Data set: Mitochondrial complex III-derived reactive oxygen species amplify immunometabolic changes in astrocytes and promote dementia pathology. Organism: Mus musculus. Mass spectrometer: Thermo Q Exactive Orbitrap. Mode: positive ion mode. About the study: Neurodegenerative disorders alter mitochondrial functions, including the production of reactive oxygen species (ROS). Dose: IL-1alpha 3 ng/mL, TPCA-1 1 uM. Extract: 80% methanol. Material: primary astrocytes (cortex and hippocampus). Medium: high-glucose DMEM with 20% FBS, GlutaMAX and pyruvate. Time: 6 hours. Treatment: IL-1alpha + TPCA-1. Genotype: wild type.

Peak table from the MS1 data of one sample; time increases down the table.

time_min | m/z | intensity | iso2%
10.88 | 365.056 | 2.0e5 | -
10.88 | 289.048 | 1.9e5 | -
10.88 | 228.110 | 1.6e5 | -
10.88 | 558.601 | 1.4e5 | -
10.88 | 677.121 | 1.4e5 | -
10.88 | 172.060 | 1.2e5 | -
10.88 | 220.063 | 1.2e5 | -
10.88 | 148.096 | 1.1e5 | -
10.88 | 217.060 | 1.0e5 | -
10.88 | 185.053 | 8.9e4 | -
10.88 | 475.068 | 8.5e4 | -
10.88 | 181.108 | 8.5e4 | -
10.88 | 241.154 | 8.4e4 | -
10.88 | 181.097 | 8.2e4 | -
10.88 | 77.281 | 6.9e4 | -
10.88 | 329.192 | 6.4e4 | -
10.88 | 336.009 | 4.0e4 | -
10.90 | 418.192 | 2.9e5 | -
10.90 | 146.165 | 2.5e5 | -
10.90 | 106.055 | 2.3e5 | -
10.90 | 110.060 | 1.7e5 | -
10.90 | 294.040 | 1.6e5 | -
10.90 | 475.083 | 1.5e5 | -
10.90 | 345.126 | 1.4e5 | -
10.90 | 568.183 | 1.3e5 | -
10.90 | 761.586 | 1.2e5 | -
10.90 | 111.044 | 9.1e4 | -
10.90 | 106.057 | 8.3e4 | -
10.90 | 137.082 | 8.1e4 | -
10.90 | 152.031 | 7.7e4 | -
10.90 | 101.034 | 7.5e4 | -
10.90 | 205.022 | 7.1e4 | -
10.90 | 94.052 | 7.0e4 | -
10.90 | 153.050 | 6.7e4 | -
10.90 | 210.022 | 4.0e4 | -
10.92 | 190.107 | 3.5e5 | -
10.92 | 470.100 | 2.0e5 | -
10.92 | 244.092 | 2.0e5 | -
10.92 | 128.032 | 1.8e5 | -
10.92 | 179.092 | 1.5e5 | -
10.92 | 263.073 | 1.4e5 | -
10.92 | 272.171 | 1.3e5 | -
10.92 | 99.055 | 1.3e5 | -
10.92 | 362.101 | 1.2e5 | -
10.92 | 231.064 | 1.2e5 | -
10.92 | 646.173 | 1.1e5 | -
10.92 | 142.948 | 1.1e5 | -
10.92 | 158.165 | 1.0e5 | -
10.92 | 558.130 | 8.7e4 | -
10.92 | 151.023 | 8.5e4 | -
10.92 | 118.050 | 7.8e4 | -
10.92 | 141.066 | 7.3e4 | -
10.92 | 82.052 | 7.2e4 | -
10.92 | 154.016 | 6.8e4 | -
10.92 | 266.059 | 6.6e4 | -
10.92 | 210.072 | 6.2e4 | -
10.93 | 448.117 | 4.0e5 | -
10.93 | 147.112 | 3.1e5 | -
10.93 | 255.043 | 2.8e5 | -
10.93 | 188.040 | 2.6e5 | -
10.93 | 184.027 | 2.3e5 | -
10.93 | 229.067 | 2.0e5 | -
10.93 | 306.061 | 1.9e5 | -
10.93 | 178.058 | 1.2e5 | -
10.93 | 151.047 | 1.1e5 | -
10.93 | 106.056 | 1.1e5 | -
10.93 | 382.067 | 1.1e5 | -
10.93 | 492.081 | 1.0e5 | -
10.93 | 106.086 | 1.0e5 | -
10.93 | 441.051 | 9.3e4 | -
10.93 | 295.113 | 8.9e4 | -
10.93 | 387.051 | 8.8e4 | -
10.93 | 176.092 | 8.4e4 | -
10.93 | 470.085 | 7.1e4 | -
10.93 | 311.123 | 7.1e4 | -
10.95 | 106.053 | 4.0e5 | -
10.95 | 349.117 | 3.9e5 | -
10.95 | 185.032 | 3.3e5 | -
10.95 | 294.061 | 3.3e5 | -
10.95 | 156.083 | 2.9e5 | -
10.95 | 72.081 | 2.8e5 | -
10.95 | 381.078 | 2.7e5 | -
10.95 | 385.128 | 2.4e5 | -
10.95 | 360.086 | 1.7e5 | -
10.95 | 156.082 | 1.6e5 | -
10.95 | 220.081 | 1.4e5 | -
10.95 | 367.120 | 1.1e5 | -
10.95 | 276.166 | 9.7e4 | -
10.95 | 389.177 | 9.4e4 | -
10.95 | 317.095 | 8.8e4 | -
10.95 | 191.040 | 7.8e4 | -
10.95 | 237.196 | 7.5e4 | -
10.95 | 246.079 | 7.3e4 | -
10.95 | 400.097 | 7.1e4 | -
10.95 | 89.060 | 6.8e4 | -
10.97 | 105.042 | 2.9e5 | -
10.97 | 378.115 | 2.6e5 | -
10.97 | 261.144 | 2.3e5 | -
10.97 | 160.060 | 2.1e5 | -
10.97 | 250.050 | 1.6e5 | -
10.97 | 276.047 | 1.5e5 | -
10.97 | 296.070 | 1.4e5 | -
10.97 | 204.086 | 1.2e5 | -
10.97 | 115.086 | 1.1e5 | -
10.97 | 340.101 | 9.1e4 | -
10.97 | 123.079 | 9.0e4 | -
10.97 | 126.066 | 8.0e4 | -
10.97 | 703.573 | 7.8e4 | -
10.97 | 111.091 | 7.6e4 | -
10.97 | 130.097 | 7.1e4 | -
10.97 | 308.217 | 5.7e4 | -
10.97 | 206.102 | 5.7e4 | -
10.97 | 99.784 | 5.2e4 | -
10.99 | 340.027 | 4.0e5 | -
10.99 | 234.076 | 4.0e5 | -
10.99 | 199.144 | 3.9e5 | -
10.99 | 113.071 | 2.8e5 | -
10.99 | 760.583 | 2.2e5 | -
10.99 | 142.122 | 1.8e5 | -
10.99 | 177.100 | 1.6e5 | -
10.99 | 114.055 | 1.3e5 | -
10.99 | 200.103 | 1.2e5 | -
10.99 | 443.092 | 1.1e5 | -
10.99 | 734.566 | 9.1e4 | -
10.99 | 143.081 | 8.5e4 | -
10.99 | 115.094 | 8.5e4 | -
10.99 | 139.050 | 8.0e4 | -
10.99 | 133.097 | 7.4e4 | -
10.99 | 421.098 | 5.7e4 | -
11.01 | 421.110 | 3.4e5 | -
11.01 | 166.051 | 3.3e5 | -
11.01 | 290.084 | 2.0e5 | -
11.01 | 514.177 | 1.4e5 | -
11.01 | 416.127 | 1.2e5 | -
11.01 | 122.096 | 1.1e5 | -
11.01 | 270.148 | 1.0e5 | -
11.01 | 284.032 | 9.4e4 | -
11.01 | 215.114 | 9.0e4 | -
11.01 | 120.055 | 3.5e4 | -
11.03 | 311.084 | 4.0e5 | -
11.03 | 381.150 | 2.5e5 | -
11.03 | 443.139 | 1.5e5 | -
11.03 | 425.043 | 1.4e5 | -
11.03 | 548.171 | 1.3e5 | -
11.03 | 304.031 | 1.1e5 | -
11.03 | 352.123 | 8.1e4 | -
11.03 | 239.095 | 8.0e4 | -
11.03 | 409.061 | 7.5e4 | -
11.03 | 256.092 | 6.3e4 | -
11.03 | 158.096 | 5.3e4 | -
11.05 | 352.111 | 2.6e5 | -
11.05 | 359.168 | 2.4e5 | -
11.05 | 494.150 | 1.2e5 | -
11.05 | 394.118 | 1.2e5 | -
11.07 | 184.056 | 3.6e5 | -
11.07 | 215.570 | 2.4e5 | -
11.07 | 184.051 | 1.9e5 | -
11.07 | 335.579 | 1.4e5 | -
11.07 | 325.579 | 1.3e5 | -
11.07 | 339.142 | 1.2e5 | -
11.07 | 417.112 | 1.0e5 | -
11.07 | 405.094 | 1.0e5 | -
11.07 | 435.102 | 4.1e4 | -
11.09 | 184.091 | 3.2e5 | -
11.09 | 531.135 | 2.2e5 | -
11.09 | 297.588 | 1.7e5 | -
11.09 | 542.656 | 1.4e5 | -
11.09 | 441.175 | 1.3e5 | -
11.09 | 283.045 | 1.3e5 | -
11.09 | 535.120 | 1.2e5 | -
11.09 | 159.157 | 1.1e5 | -
11.09 | 266.063 | 9.9e4 | -
11.09 | 473.150 | 7.7e4 | -
11.11 | 202.180 | 3.5e5 | -
11.11 | 140.011 | 2.0e5 | -
11.11 | 347.155 | 2.0e5 | -
11.11 | 469.656 | 1.6e5 | -
11.11 | 531.665 | 1.5e5 | -
11.11 | 451.123 | 1.4e5 | -
11.11 | 572.186 | 1.0e5 | -
11.13 | 696.199 | 3.4e5 | -
11.13 | 307.090 | 2.1e5 | -
11.13 | 207.077 | 1.6e5 | -
11.13 | 91.783 | 1.6e5 | -
11.13 | 164.070 | 5.2e4 | -
11.15 | 166.026 | 3.5e5 | -
11.15 | 98.984 | 3.1e5 | -
11.15 | 86.096 | 1.7e5 | -
11.15 | 80.973 | 9.0e4 | -
11.15 | 102.091 | 4.7e4 | -
11.15 | 71.072 | 4.3e4 | -
11.17 | 674.221 | 1.5e5 | -
11.17 | 459.184 | 1.2e5 | -
11.17 | 210.100 | 1.0e5 | -
11.17 | 379.126 | 1.0e5 | -
11.17 | 199.180 | 1.0e5 | -
11.17 | 604.664 | 9.5e4 | -
11.17 | 440.132 | 5.1e4 | -
11.19 | 184.089 | 3.2e5 | -
11.19 | 208.075 | 2.2e5 | -
